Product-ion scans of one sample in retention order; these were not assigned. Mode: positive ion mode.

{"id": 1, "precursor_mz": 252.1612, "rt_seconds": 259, "msms": [[131.085, 16], [143.017, 20], [148.092, 20], [152.958, 19], [162.935, 18], [166.935, 16], [171.971, 18], [174.952, 18], [176.937, 17], [188.107, 19], [192.947, 21], [194.989, 19], [198.932, 31], [199.099, 24], [199.160, 16], [200.947, 17], [211.069, 19], [213.931, 17], [215.981, 17], [216.936, 43], [226.916, 17], [230.933, 23], [231.935, 18], [232.939, 18], [234.951, 100], [235.950, 27], [238.908, 19], [239.936, 18]]}

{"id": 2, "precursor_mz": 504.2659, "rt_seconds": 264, "msms": [[173.034, 29], [184.989, 24], [191.079, 21], [198.047, 26], [219.936, 20], [274.185, 28], [297.216, 30], [297.274, 30], [307.124, 24], [312.843, 34], [330.390, 40], [335.839, 34], [340.183, 20], [360.837, 26], [361.956, 23], [363.384, 24], [370.187, 24], [385.059, 23], [392.857, 45], [431.965, 33], [446.853, 26], [447.867, 24], [448.242, 26], [455.230, 19], [463.011, 19], [475.506, 20], [486.253, 41], [504.262, 100]]}

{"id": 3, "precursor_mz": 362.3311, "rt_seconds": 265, "msms": [[73.898, 25], [74.893, 25], [111.080, 24], [132.097, 27], [132.113, 35], [134.947, 26], [146.114, 44], [158.898, 31], [193.116, 32], [212.229, 27], [226.913, 28], [236.259, 26], [256.262, 47], [266.234, 29], [271.173, 25], [282.891, 33], [289.906, 30], [290.123, 27], [292.904, 24], [295.911, 29], [300.290, 100], [302.883, 35], [306.856, 24], [309.058, 27], [320.883, 32], [342.359, 25], [344.316, 26], [362.326, 71]]}

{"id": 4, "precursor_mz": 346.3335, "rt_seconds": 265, "msms": [[102.091, 19], [107.104, 40], [108.996, 27], [123.085, 31], [124.129, 13], [134.945, 36], [136.001, 33], [177.065, 47], [177.110, 39], [206.925, 30], [216.890, 48], [226.084, 31], [231.142, 48], [232.936, 55], [234.940, 19], [243.272, 39], [244.129, 48], [253.142, 53], [253.873, 17], [257.075, 19], [257.110, 56], [258.150, 28], [281.125, 49], [284.293, 100], [285.304, 38], [326.864, 35], [328.333, 42], [346.334, 39]]}

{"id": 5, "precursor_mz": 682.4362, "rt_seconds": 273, "msms": [[128.071, 12], [268.223, 14], [286.162, 19], [307.225, 11], [324.993, 11], [353.896, 10], [384.169, 12], [398.431, 12], [411.777, 12], [429.262, 11], [437.190, 100], [439.188, 14], [479.334, 12], [510.285, 14], [532.375, 13], [537.777, 12], [542.492, 12], [544.745, 17], [550.232, 12], [565.783, 14], [570.752, 11], [573.278, 17], [573.745, 11], [588.223, 13], [589.145, 11], [591.508, 12], [594.787, 13], [678.843, 12]]}

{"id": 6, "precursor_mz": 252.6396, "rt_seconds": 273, "msms": [[68.991, 23], [123.079, 27], [135.003, 30], [141.068, 31], [149.091, 21], [158.918, 22], [170.007, 21], [173.930, 20], [174.040, 30], [176.071, 25], [186.116, 28], [192.067, 23], [195.942, 27], [198.930, 86], [207.143, 22], [209.022, 34], [212.960, 29], [216.936, 94], [218.937, 28], [227.900, 30], [230.936, 27], [231.932, 22], [234.948, 100], [235.951, 22], [236.932, 23], [236.960, 27], [236.987, 25], [243.169, 30]]}

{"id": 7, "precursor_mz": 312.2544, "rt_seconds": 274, "msms": [[133.057, 46], [136.948, 51], [139.009, 59], [141.042, 38], [149.011, 37], [156.891, 64], [179.074, 47], [194.941, 55], [197.088, 60], [201.085, 45], [203.055, 43], [204.904, 37], [211.152, 37], [215.145, 39], [216.887, 35], [216.934, 40], [223.938, 40], [237.177, 37], [255.126, 41], [256.902, 49], [258.898, 100], [259.898, 37], [276.902, 39], [277.909, 71], [290.902, 45], [293.861, 42], [294.921, 77], [295.918, 60]]}

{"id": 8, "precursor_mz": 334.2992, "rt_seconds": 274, "msms": [[124.872, 27], [132.099, 48], [134.094, 23], [135.083, 22], [136.927, 30], [146.117, 22], [158.926, 29], [165.097, 20], [166.106, 30], [177.129, 27], [184.070, 33], [212.933, 22], [225.166, 22], [228.903, 27], [240.845, 26], [242.251, 37], [246.109, 21], [269.921, 21], [272.256, 100], [272.297, 21], [273.290, 24], [281.114, 33], [283.899, 21], [284.285, 26], [286.280, 22], [294.916, 21], [295.912, 26], [312.923, 26]]}

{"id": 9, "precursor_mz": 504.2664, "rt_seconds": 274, "msms": [[120.078, 67], [137.095, 51], [161.094, 66], [198.955, 63], [268.148, 51], [298.056, 79], [302.886, 75], [309.027, 59], [324.301, 62], [333.863, 100], [347.815, 42], [349.844, 51], [375.857, 66], [377.099, 62], [377.868, 63], [387.142, 70], [390.856, 53], [412.847, 58], [422.264, 55], [422.819, 45], [434.818, 58], [436.246, 71], [436.818, 77], [442.842, 55], [486.246, 64], [487.306, 58], [501.359, 64], [502.328, 89]]}

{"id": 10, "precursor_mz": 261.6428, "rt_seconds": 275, "msms": [[100.990, 22], [107.084, 26], [121.101, 23], [143.993, 25], [144.991, 28], [157.081, 32], [173.932, 25], [178.078, 47], [200.922, 29], [211.147, 31], [214.219, 100], [215.225, 26], [223.044, 24], [225.256, 22], [226.926, 28], [236.015, 40], [236.943, 29], [237.925, 33], [238.958, 28], [239.939, 29], [242.246, 22], [242.847, 27], [244.219, 30], [244.239, 21], [244.939, 23], [254.955, 26]]}

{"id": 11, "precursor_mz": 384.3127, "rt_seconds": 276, "msms": [[125.061, 51], [130.961, 51], [159.066, 45], [161.097, 47], [177.031, 46], [193.047, 48], [198.109, 40], [199.028, 38], [200.068, 52], [247.152, 43], [257.062, 49], [271.065, 39], [278.121, 33], [281.178, 45], [282.881, 45], [295.196, 49], [301.856, 35], [309.968, 65], [333.256, 54], [337.865, 57], [341.116, 51], [342.156, 39], [343.135, 42], [351.915, 35], [353.223, 40], [354.116, 49], [378.240, 35], [384.313, 100]]}

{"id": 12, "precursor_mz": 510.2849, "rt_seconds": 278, "msms": [[135.123, 82], [159.094, 68], [182.941, 81], [224.230, 61], [224.919, 86], [269.149, 70], [289.138, 65], [304.224, 77], [337.244, 86], [338.260, 72], [367.234, 60], [370.837, 60], [372.886, 72], [384.345, 72], [391.100, 86], [393.318, 100], [429.921, 86], [452.809, 70], [456.270, 67], [456.831, 81], [460.229, 89], [466.858, 65], [469.095, 82], [473.253, 67], [473.283, 68], [475.258, 72], [492.333, 72], [507.335, 61]]}

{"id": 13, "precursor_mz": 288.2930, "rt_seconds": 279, "msms": [[69.092, 30], [94.064, 37], [96.956, 44], [106.086, 40], [109.104, 44], [149.173, 41], [151.006, 30], [157.111, 31], [168.037, 50], [174.092, 40], [176.938, 36], [181.052, 37], [202.144, 39], [207.885, 43], [221.931, 37], [226.250, 37], [228.234, 29], [229.238, 31], [229.922, 29], [234.952, 32], [235.941, 37], [236.947, 48], [242.250, 100], [243.253, 46], [244.937, 43], [250.119, 41], [260.931, 32], [283.065, 36]]}

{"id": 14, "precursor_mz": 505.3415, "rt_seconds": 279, "msms": [[121.066, 100], [184.078, 63], [206.162, 78], [218.143, 72], [278.035, 63], [303.222, 67], [307.079, 61], [310.907, 51], [316.282, 58], [316.671, 89], [339.890, 70], [340.275, 62], [342.200, 53], [356.861, 66], [359.248, 51], [378.839, 59], [383.889, 58], [391.958, 55], [393.819, 57], [410.700, 62], [413.349, 62], [414.855, 50], [418.830, 62], [428.853, 58], [448.852, 54], [454.250, 54], [502.344, 55], [503.307, 72]]}

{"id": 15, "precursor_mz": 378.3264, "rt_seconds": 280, "msms": [[105.068, 14], [131.130, 12], [133.107, 11], [134.098, 11], [146.116, 11], [184.204, 18], [190.148, 16], [195.103, 11], [210.223, 10], [212.229, 11], [223.192, 13], [228.229, 11], [238.189, 14], [248.953, 12], [272.257, 100], [273.257, 31], [274.264, 15], [286.270, 10], [291.259, 13], [295.184, 12], [304.172, 11], [316.284, 46], [317.284, 10], [328.993, 12], [338.974, 12], [348.851, 13], [352.894, 11], [369.376, 14]]}

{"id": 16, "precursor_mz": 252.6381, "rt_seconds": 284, "msms": [[94.046, 69], [105.068, 82], [109.995, 60], [113.988, 62], [121.094, 65], [137.135, 56], [143.010, 60], [145.017, 70], [157.103, 68], [159.114, 65], [172.080, 60], [181.100, 78], [182.949, 57], [189.110, 70], [194.986, 60], [195.122, 71], [199.152, 73], [200.935, 65], [201.060, 73], [206.111, 64], [216.935, 94], [216.961, 65], [222.139, 68], [227.180, 55], [234.946, 100], [239.911, 64], [248.932, 69]]}

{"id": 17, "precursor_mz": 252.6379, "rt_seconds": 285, "msms": [[105.070, 54], [107.083, 62], [141.121, 41], [146.949, 42], [147.112, 40], [159.124, 48], [169.088, 50], [171.124, 54], [172.080, 40], [186.097, 40], [190.109, 54], [198.101, 44], [200.082, 42], [200.927, 41], [203.112, 47], [216.938, 61], [219.143, 40], [222.139, 54], [231.136, 55], [232.957, 45], [234.100, 44], [234.943, 81], [234.950, 100], [235.133, 46], [235.945, 40], [236.940, 46], [246.069, 48]]}

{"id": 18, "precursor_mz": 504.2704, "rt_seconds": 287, "msms": [[195.114, 38], [211.930, 42], [233.069, 42], [234.045, 39], [245.965, 40], [255.963, 46], [293.074, 42], [295.203, 33], [296.255, 40], [308.136, 37], [316.123, 40], [333.979, 47], [345.327, 55], [352.860, 49], [355.274, 41], [359.862, 52], [369.888, 45], [372.344, 40], [382.265, 53], [418.468, 44], [423.070, 45], [436.238, 34], [473.344, 48], [475.831, 44], [486.246, 100], [486.590, 34], [488.285, 58], [492.297, 36]]}

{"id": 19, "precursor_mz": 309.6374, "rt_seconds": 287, "msms": [[107.084, 64], [125.061, 58], [170.957, 68], [171.989, 85], [184.070, 70], [188.110, 91], [190.977, 74], [194.045, 91], [215.933, 64], [227.180, 61], [235.947, 67], [240.923, 70], [244.100, 55], [246.899, 100], [248.941, 57], [253.135, 87], [256.096, 71], [272.859, 57], [273.875, 55], [276.905, 55], [280.045, 64], [282.099, 93], [282.133, 62], [288.114, 71], [288.901, 61], [290.892, 58], [294.911, 67], [304.943, 64]]}

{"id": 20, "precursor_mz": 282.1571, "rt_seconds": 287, "msms": [[112.011, 100], [129.072, 60], [129.867, 96], [130.927, 60], [138.096, 60], [162.139, 69], [166.883, 59], [170.098, 69], [174.008, 63], [185.988, 57], [192.955, 71], [202.868, 60], [220.133, 72], [225.140, 51], [229.898, 65], [230.930, 93], [231.121, 62], [234.916, 56], [239.000, 68], [240.932, 72], [244.128, 57], [252.917, 50], [252.968, 54], [253.136, 85], [254.910, 62], [276.068, 65]]}

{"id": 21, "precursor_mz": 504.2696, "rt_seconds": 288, "msms": [[54.971, 81], [172.083, 60], [278.131, 56], [293.302, 50], [322.324, 59], [324.860, 56], [341.138, 46], [349.193, 100], [352.408, 71], [355.859, 59], [358.897, 56], [370.880, 44], [385.156, 62], [394.297, 62], [398.840, 66], [404.828, 69], [410.805, 47], [414.875, 66], [437.168, 53], [438.792, 48], [442.261, 68], [446.059, 74], [459.244, 69], [462.836, 46], [474.301, 84], [486.244, 54], [488.479, 60], [502.315, 97]]}

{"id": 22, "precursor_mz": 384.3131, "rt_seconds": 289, "msms": [[65.014, 17], [131.087, 15], [149.096, 26], [174.907, 15], [221.094, 13], [234.895, 13], [243.862, 20], [246.915, 15], [259.094, 13], [281.332, 14], [283.062, 19], [283.246, 14], [285.030, 14], [285.124, 13], [285.702, 16], [290.150, 15], [296.195, 15], [308.905, 17], [309.905, 15], [313.217, 15], [317.844, 20], [321.935, 14], [331.219, 18], [332.136, 16], [346.897, 14], [351.949, 19], [352.860, 16], [384.309, 100]]}

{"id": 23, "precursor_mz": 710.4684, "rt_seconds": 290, "msms": [[104.108, 10], [163.095, 12], [191.073, 13], [215.180, 14], [296.250, 10], [327.123, 8], [364.940, 7], [381.205, 7], [384.221, 8], [386.208, 8], [437.193, 100], [438.157, 11], [438.199, 57], [439.197, 13], [441.179, 13], [455.247, 10], [464.798, 12], [489.839, 10], [524.954, 9], [531.019, 9], [566.968, 9], [572.513, 13], [593.348, 8], [596.803, 10], [602.770, 9], [630.757, 15], [631.290, 10], [691.348, 8]]}

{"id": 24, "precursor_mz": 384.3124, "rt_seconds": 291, "msms": [[129.075, 11], [129.102, 12], [133.103, 11], [133.944, 10], [142.982, 10], [147.075, 8], [156.070, 8], [157.121, 9], [158.928, 10], [167.102, 12], [179.144, 10], [214.927, 12], [215.046, 11], [219.098, 11], [231.917, 12], [258.857, 11], [258.931, 8], [261.035, 12], [291.979, 11], [295.200, 8], [300.289, 11], [307.745, 11], [323.218, 12], [329.798, 9], [341.237, 11], [351.364, 10], [357.873, 13], [384.307, 100]]}

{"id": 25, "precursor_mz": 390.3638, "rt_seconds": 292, "msms": [[99.045, 55], [106.845, 36], [123.121, 66], [146.121, 49], [149.019, 100], [150.010, 37], [228.098, 47], [237.107, 54], [249.104, 42], [267.072, 51], [276.346, 47], [282.871, 60], [284.291, 47], [294.882, 59], [296.880, 51], [302.295, 59], [325.251, 42], [326.382, 61], [328.324, 80], [328.351, 47], [329.322, 39], [341.208, 41], [342.344, 39], [346.852, 53], [346.915, 43], [350.875, 69], [375.317, 49], [388.317, 52]]}

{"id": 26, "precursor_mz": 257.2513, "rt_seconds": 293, "msms": [[66.921, 32], [105.072, 25], [107.085, 26], [112.085, 38], [113.055, 32], [116.982, 34], [121.035, 28], [131.005, 26], [133.100, 28], [135.074, 27], [153.973, 47], [158.926, 26], [170.212, 35], [176.980, 42], [177.044, 39], [185.029, 39], [194.914, 25], [198.131, 42], [198.924, 34], [200.922, 37], [203.143, 31], [216.942, 26], [230.930, 32], [234.937, 100], [236.941, 36], [248.938, 29], [252.947, 29], [255.088, 29]]}

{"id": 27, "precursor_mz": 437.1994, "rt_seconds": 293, "msms": [[90.858, 50], [117.094, 51], [121.022, 44], [138.049, 50], [220.165, 49], [231.102, 49], [241.271, 52], [246.134, 46], [246.893, 50], [258.911, 61], [273.142, 50], [295.863, 67], [300.889, 54], [303.122, 72], [307.155, 46], [309.146, 53], [325.244, 52], [325.305, 50], [337.229, 56], [338.904, 47], [339.226, 52], [342.859, 58], [378.875, 100], [391.994, 57], [396.884, 44], [408.181, 46], [434.376, 53], [435.238, 57]]}

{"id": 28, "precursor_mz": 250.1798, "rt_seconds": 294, "msms": [[105.064, 33], [106.975, 17], [132.042, 29], [133.059, 16], [136.051, 33], [156.973, 13], [162.937, 22], [177.047, 9], [178.040, 25], [179.056, 29], [180.915, 18], [184.915, 28], [196.862, 8], [198.921, 68], [198.964, 22], [198.983, 11], [199.059, 9], [212.913, 27], [212.951, 25], [216.944, 72], [226.767, 3], [230.924, 19], [234.949, 100], [234.983, 27], [236.960, 35], [237.100, 38]]}

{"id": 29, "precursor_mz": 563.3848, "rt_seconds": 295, "msms": [[91.111, 73], [104.106, 80], [133.983, 89], [135.007, 64], [184.071, 62], [230.109, 54], [238.124, 91], [264.006, 91], [284.979, 87], [287.166, 75], [310.273, 52], [340.284, 89], [375.452, 80], [385.281, 73], [390.888, 84], [391.002, 59], [405.862, 79], [407.081, 52], [421.100, 98], [464.883, 70], [490.234, 52], [500.139, 52], [501.266, 80], [515.188, 62], [524.807, 52], [545.391, 59], [546.218, 68], [546.318, 100]]}

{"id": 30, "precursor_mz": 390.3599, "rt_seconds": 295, "msms": [[93.992, 25], [102.093, 27], [119.082, 28], [121.028, 29], [121.059, 23], [132.100, 29], [150.025, 22], [173.117, 25], [192.105, 34], [239.883, 25], [260.126, 24], [265.135, 24], [269.306, 24], [284.296, 39], [285.285, 25], [302.302, 38], [328.324, 100], [329.335, 23], [336.904, 53], [346.900, 23], [348.892, 27], [351.147, 23], [353.204, 23], [354.888, 35], [365.248, 27], [367.269, 25], [372.882, 25], [374.335, 22]]}

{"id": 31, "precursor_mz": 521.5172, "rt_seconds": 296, "msms": [[102.068, 51], [115.080, 35], [141.161, 39], [221.135, 36], [250.177, 100], [261.050, 41], [317.216, 53], [321.218, 37], [329.895, 56], [332.389, 49], [340.895, 44], [354.993, 47], [359.346, 35], [395.477, 46], [396.155, 35], [400.829, 41], [417.854, 45], [424.958, 39], [425.877, 53], [425.979, 41], [431.420, 41], [441.203, 42], [442.487, 49], [451.858, 55], [455.819, 36], [498.500, 66], [510.023, 44], [519.295, 46]]}

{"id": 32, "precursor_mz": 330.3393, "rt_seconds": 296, "msms": [[93.065, 38], [102.093, 48], [105.072, 54], [111.078, 49], [127.049, 48], [149.115, 35], [171.160, 48], [174.179, 48], [186.928, 38], [196.957, 41], [200.930, 44], [214.175, 59], [214.923, 68], [242.243, 50], [247.143, 40], [255.209, 45], [263.902, 39], [272.885, 45], [276.886, 31], [278.241, 42], [286.277, 31], [286.307, 41], [291.891, 41], [298.888, 68], [312.327, 38], [314.862, 38], [323.221, 37], [330.335, 100]]}

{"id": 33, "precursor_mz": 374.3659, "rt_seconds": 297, "msms": [[102.111, 38], [105.072, 44], [118.084, 35], [134.943, 39], [158.009, 37], [181.103, 28], [199.146, 36], [200.192, 28], [207.117, 30], [219.891, 34], [231.139, 32], [242.264, 33], [254.853, 30], [260.883, 28], [270.901, 43], [289.896, 55], [295.911, 34], [299.105, 31], [312.327, 100], [312.880, 51], [314.869, 35], [318.855, 30], [336.864, 37], [344.341, 28], [354.888, 32], [355.882, 63], [356.355, 37], [374.362, 46]]}

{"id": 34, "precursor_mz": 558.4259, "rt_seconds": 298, "msms": [[198.171, 98], [250.198, 69], [258.106, 82], [271.036, 75], [296.256, 63], [301.227, 69], [305.130, 84], [318.877, 59], [331.277, 55], [354.207, 63], [371.167, 61], [374.870, 71], [407.832, 67], [418.415, 49], [419.005, 63], [441.141, 57], [456.937, 78], [472.168, 98], [477.177, 55], [478.782, 100], [487.280, 78], [497.208, 75], [499.157, 86], [514.692, 71], [525.327, 88], [527.819, 63], [532.761, 71], [539.129, 71]]}

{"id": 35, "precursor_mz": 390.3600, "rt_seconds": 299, "msms": [[114.090, 39], [116.072, 46], [132.101, 42], [144.087, 45], [146.122, 38], [149.023, 61], [157.101, 48], [160.074, 41], [236.067, 40], [277.826, 50], [283.866, 44], [292.914, 56], [305.853, 40], [314.841, 43], [315.847, 41], [316.855, 40], [319.015, 42], [320.901, 45], [321.122, 44], [326.893, 41], [327.066, 47], [327.879, 43], [328.317, 100], [329.317, 65], [329.340, 68], [336.375, 44], [340.954, 42], [352.860, 42]]}

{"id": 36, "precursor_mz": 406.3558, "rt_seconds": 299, "msms": [[103.017, 23], [132.100, 27], [135.000, 22], [135.051, 20], [140.003, 28], [142.029, 20], [150.096, 24], [186.778, 22], [218.948, 20], [238.161, 21], [238.247, 21], [244.200, 21], [256.256, 21], [257.269, 22], [296.258, 25], [298.895, 22], [300.289, 100], [301.290, 24], [310.886, 28], [323.296, 23], [336.904, 23], [340.260, 23], [344.039, 29], [346.730, 23], [351.874, 21], [362.871, 25], [364.913, 21], [406.351, 43]]}

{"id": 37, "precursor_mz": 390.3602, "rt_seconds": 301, "msms": [[129.099, 29], [132.107, 30], [146.116, 39], [149.025, 60], [163.072, 31], [186.914, 35], [191.070, 33], [210.223, 29], [225.131, 37], [241.269, 30], [246.915, 37], [256.893, 41], [274.880, 32], [280.125, 32], [284.301, 100], [290.052, 42], [312.375, 37], [318.902, 31], [328.210, 30], [328.320, 65], [329.317, 39], [332.338, 47], [336.887, 37], [350.868, 38], [355.919, 37], [356.888, 29], [368.100, 33], [390.357, 94]]}

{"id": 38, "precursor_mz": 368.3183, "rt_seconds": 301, "msms": [[111.080, 56], [168.034, 43], [186.988, 41], [189.980, 41], [193.124, 39], [193.940, 68], [195.114, 41], [216.896, 46], [226.217, 51], [227.957, 46], [229.120, 45], [237.104, 35], [243.908, 39], [244.928, 30], [249.085, 44], [270.077, 42], [276.919, 33], [278.281, 39], [289.070, 35], [291.880, 33], [297.905, 42], [311.107, 43], [323.246, 48], [334.307, 45], [352.203, 49], [352.323, 100], [353.054, 52], [368.317, 79]]}

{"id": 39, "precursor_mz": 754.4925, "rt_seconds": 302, "msms": [[184.075, 13], [228.134, 11], [282.908, 13], [340.281, 100], [340.697, 10], [341.285, 41], [427.315, 11], [436.196, 14], [437.192, 28], [438.206, 11], [438.672, 10], [439.184, 14], [440.402, 9], [527.299, 18], [579.755, 21], [590.271, 11], [594.798, 21], [596.730, 11], [596.793, 20], [607.271, 16], [616.525, 9], [622.371, 24], [631.730, 9], [650.763, 12], [652.219, 14], [687.650, 16], [734.271, 14], [738.411, 9]]}

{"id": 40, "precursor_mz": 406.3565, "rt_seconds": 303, "msms": [[96.045, 17], [111.043, 17], [115.090, 18], [132.102, 18], [145.099, 23], [176.130, 21], [214.932, 23], [216.893, 21], [219.906, 20], [256.255, 17], [257.275, 21], [270.875, 21], [273.846, 19], [296.255, 70], [297.905, 25], [300.291, 100], [301.293, 26], [302.295, 17], [320.872, 23], [334.183, 20], [341.255, 22], [344.317, 77], [344.855, 19], [351.964, 21], [354.922, 18], [357.866, 20], [390.204, 19], [406.351, 31]]}

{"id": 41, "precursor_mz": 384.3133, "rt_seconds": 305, "msms": [[111.111, 77], [160.117, 81], [164.085, 77], [170.041, 93], [195.982, 65], [220.946, 83], [224.233, 59], [244.150, 61], [244.878, 55], [247.181, 65], [264.083, 57], [272.882, 52], [273.106, 55], [282.892, 72], [286.230, 100], [290.899, 93], [296.870, 57], [299.903, 68], [301.155, 55], [308.901, 62], [316.339, 77], [316.912, 77], [327.256, 58], [330.868, 54], [341.274, 59], [348.826, 68], [360.010, 59], [371.386, 74]]}

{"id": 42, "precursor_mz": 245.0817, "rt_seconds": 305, "msms": [[58.016, 16], [107.085, 100], [116.053, 49], [117.933, 42], [136.086, 48], [139.984, 34], [141.071, 43], [151.082, 11], [152.953, 31], [160.905, 55], [172.908, 49], [172.971, 45], [174.907, 30], [181.066, 51], [189.025, 32], [191.125, 42], [198.989, 30], [203.915, 56], [218.943, 49], [226.245, 35], [237.092, 37], [242.893, 44]]}

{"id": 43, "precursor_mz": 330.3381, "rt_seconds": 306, "msms": [[93.931, 32], [107.036, 28], [119.082, 27], [130.098, 23], [149.016, 31], [157.096, 22], [191.081, 28], [192.103, 24], [196.204, 25], [196.893, 27], [209.025, 34], [225.101, 33], [227.879, 30], [233.154, 33], [234.946, 28], [240.935, 31], [242.246, 31], [246.921, 24], [250.947, 26], [260.912, 25], [264.154, 34], [270.931, 28], [284.304, 22], [286.887, 28], [307.906, 31], [311.304, 30], [312.322, 63], [330.337, 100]]}

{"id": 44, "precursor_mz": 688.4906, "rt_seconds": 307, "msms": [[81.932, 7], [143.107, 7], [174.184, 5], [189.104, 5], [225.095, 5], [242.931, 5], [274.106, 6], [274.139, 5], [274.273, 100], [275.276, 11], [295.159, 5], [296.257, 10], [298.967, 5], [348.257, 6], [368.309, 6], [388.258, 5], [396.837, 5], [413.260, 5], [437.202, 7], [481.187, 5], [493.115, 7], [502.844, 5], [503.798, 5], [511.245, 5], [514.344, 6], [567.133, 6], [630.316, 6], [686.243, 6]]}

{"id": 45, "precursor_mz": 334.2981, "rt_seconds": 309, "msms": [[102.090, 11], [104.069, 21], [106.078, 13], [107.873, 13], [132.106, 19], [135.079, 9], [155.006, 11], [162.115, 9], [210.214, 11], [239.939, 12], [241.037, 10], [242.245, 100], [243.255, 19], [243.309, 11], [244.271, 12], [260.890, 12], [270.273, 9], [281.118, 13], [286.276, 15], [287.269, 19], [289.902, 11], [294.919, 15], [299.900, 14], [307.065, 13], [316.293, 15], [332.204, 12], [332.316, 12], [334.295, 15]]}

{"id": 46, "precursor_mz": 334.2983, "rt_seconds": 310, "msms": [[100.077, 16], [105.074, 15], [109.103, 20], [132.101, 25], [144.003, 16], [162.112, 16], [163.118, 17], [164.041, 15], [170.929, 15], [171.819, 15], [175.071, 15], [195.194, 18], [210.227, 15], [241.132, 17], [241.914, 20], [242.247, 100], [243.254, 46], [260.915, 18], [264.914, 15], [270.293, 15], [276.158, 15], [279.992, 19], [286.273, 30], [288.279, 23], [291.880, 17], [291.904, 15], [312.938, 19], [316.285, 17]]}

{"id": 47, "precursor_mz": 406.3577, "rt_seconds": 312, "msms": [[132.100, 8], [143.086, 3], [146.115, 6], [148.126, 3], [158.112, 3], [163.015, 3], [173.125, 3], [176.130, 8], [191.153, 3], [208.198, 3], [213.241, 3], [228.780, 3], [238.160, 4], [242.922, 3], [254.247, 4], [256.262, 12], [275.867, 4], [282.862, 3], [290.889, 3], [300.290, 100], [301.293, 26], [306.943, 3], [344.315, 48], [345.062, 3], [345.318, 11], [346.323, 8], [368.876, 4], [406.352, 50]]}

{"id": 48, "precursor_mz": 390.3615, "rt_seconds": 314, "msms": [[102.091, 19], [129.068, 21], [131.084, 21], [132.081, 23], [132.100, 33], [140.158, 19], [146.119, 22], [149.025, 22], [175.152, 23], [193.868, 24], [201.926, 21], [232.929, 20], [270.921, 25], [278.838, 21], [284.292, 63], [284.319, 23], [284.966, 24], [285.293, 20], [290.140, 20], [292.918, 23], [304.898, 22], [305.888, 29], [309.884, 28], [328.321, 93], [329.326, 55], [331.223, 25], [333.166, 21], [390.358, 100]]}

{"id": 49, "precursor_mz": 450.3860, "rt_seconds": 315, "msms": [[103.110, 33], [132.100, 39], [133.066, 32], [151.995, 33], [159.114, 44], [195.033, 33], [208.054, 38], [236.164, 39], [238.253, 54], [256.271, 33], [275.220, 32], [278.277, 33], [294.178, 34], [300.290, 100], [300.899, 39], [322.856, 39], [323.219, 51], [326.864, 38], [341.288, 33], [344.311, 45], [345.317, 52], [352.860, 32], [393.034, 44], [399.202, 33], [405.057, 36], [414.869, 34], [416.720, 38], [450.383, 62]]}

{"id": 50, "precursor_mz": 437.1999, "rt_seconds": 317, "msms": [[119.087, 61], [143.003, 47], [146.061, 49], [213.009, 57], [225.115, 49], [234.894, 48], [240.130, 58], [256.876, 63], [280.864, 59], [287.176, 49], [289.909, 63], [303.116, 100], [304.152, 49], [310.378, 69], [314.209, 69], [324.276, 88], [324.900, 48], [328.329, 51], [329.322, 48], [330.321, 51], [332.857, 64], [342.888, 46], [348.402, 79], [352.882, 61], [383.195, 48], [391.202, 48], [402.123, 53], [405.316, 48]]}

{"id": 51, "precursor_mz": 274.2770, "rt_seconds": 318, "msms": [[100.073, 34], [102.090, 33], [106.088, 27], [107.089, 30], [117.021, 34], [128.059, 25], [134.942, 25], [152.046, 23], [167.002, 29], [179.106, 26], [180.939, 31], [181.071, 27], [184.075, 30], [186.096, 28], [192.958, 33], [194.914, 23], [197.004, 23], [198.930, 40], [198.963, 20], [208.103, 27], [208.889, 27], [216.940, 25], [230.250, 23], [234.949, 100], [237.100, 21], [246.942, 28], [256.262, 22], [257.275, 21]]}

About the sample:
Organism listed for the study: Bryozoan and Tunicates
Mass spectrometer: maXis
Preparation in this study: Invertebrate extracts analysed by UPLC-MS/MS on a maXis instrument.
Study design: Extracts of bryozoan and tunicate invertebrates from a reef were profiled by UPLC-MS/MS for molecular networking.
Material: invertebrate extract (bryozoan or tunicate)
Method: UPLC-MS/MS, maXis
Dataset: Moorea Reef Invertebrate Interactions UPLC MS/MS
